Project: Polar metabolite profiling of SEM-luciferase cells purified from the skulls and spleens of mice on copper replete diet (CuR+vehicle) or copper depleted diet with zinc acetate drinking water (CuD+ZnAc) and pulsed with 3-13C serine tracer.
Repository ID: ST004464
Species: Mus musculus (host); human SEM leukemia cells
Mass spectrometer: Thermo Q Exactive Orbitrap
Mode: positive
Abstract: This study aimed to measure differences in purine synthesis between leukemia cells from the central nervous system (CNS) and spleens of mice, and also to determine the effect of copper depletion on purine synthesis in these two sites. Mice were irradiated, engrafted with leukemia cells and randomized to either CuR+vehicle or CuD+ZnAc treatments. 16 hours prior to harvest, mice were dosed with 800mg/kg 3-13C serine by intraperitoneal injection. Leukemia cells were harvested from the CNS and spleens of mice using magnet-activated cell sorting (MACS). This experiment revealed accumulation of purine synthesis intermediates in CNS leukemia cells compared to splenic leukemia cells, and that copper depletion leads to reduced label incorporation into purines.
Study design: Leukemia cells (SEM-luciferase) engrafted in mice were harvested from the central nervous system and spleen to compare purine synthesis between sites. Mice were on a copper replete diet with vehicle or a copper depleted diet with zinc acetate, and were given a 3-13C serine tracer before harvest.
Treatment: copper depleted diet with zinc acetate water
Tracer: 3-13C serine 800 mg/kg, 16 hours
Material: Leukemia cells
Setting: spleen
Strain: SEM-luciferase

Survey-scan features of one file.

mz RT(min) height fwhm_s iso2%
300.066 7.19 4.6e5 24 -
334.965 7.19 3.5e5 21 -
336.964 7.19 2.2e5 14 -
334.020 7.19 2.1e5 25 -
137.065 7.19 1.3e5 10 -
226.119 7.21 5.0e5 88 -
332.969 7.21 3.8e5 22 -
443.279 7.21 3.2e5 76 -
332.061 7.21 2.9e5 17 -
180.101 7.21 2.1e5 74 -
253.142 7.21 1.3e5 5 -
244.148 7.21 1.2e5 22 -
140.081 7.23 4.6e5 10 -
117.113 7.23 4.5e5 21 -
247.087 7.23 4.5e5 21 -
153.090 7.23 4.3e5 16 -
137.082 7.23 3.5e5 10 -
80.948 7.23 2.9e5 16 -
326.075 7.23 2.7e5 6 -
147.091 7.23 2.1e5 35 -
85.076 7.23 2.0e5 24 -
321.079 7.23 1.6e5 6 -
188.127 7.23 1.4e5 8 -
188.091 7.23 1.2e5 16 -
200.127 7.23 1.1e5 16 -
370.149 7.25 1.2e5 9 -
148.096 7.27 7.3e5 23 -
234.072 7.27 7.1e5 22 -
367.075 7.27 7.0e5 57 -
322.093 7.27 3.2e5 12 -
279.109 7.27 2.6e5 14 -
408.089 7.27 2.4e5 18 -
199.143 7.27 1.4e5 29 -
189.984 7.29 1.7e5 9 -
229.114 7.31 3.1e5 37 -
405.078 7.31 2.8e5 12 -
230.023 7.33 6.9e5 16 -
237.103 7.33 6.0e5 11 -
190.034 7.33 5.3e5 15 -
203.102 7.33 5.1e5 17 -
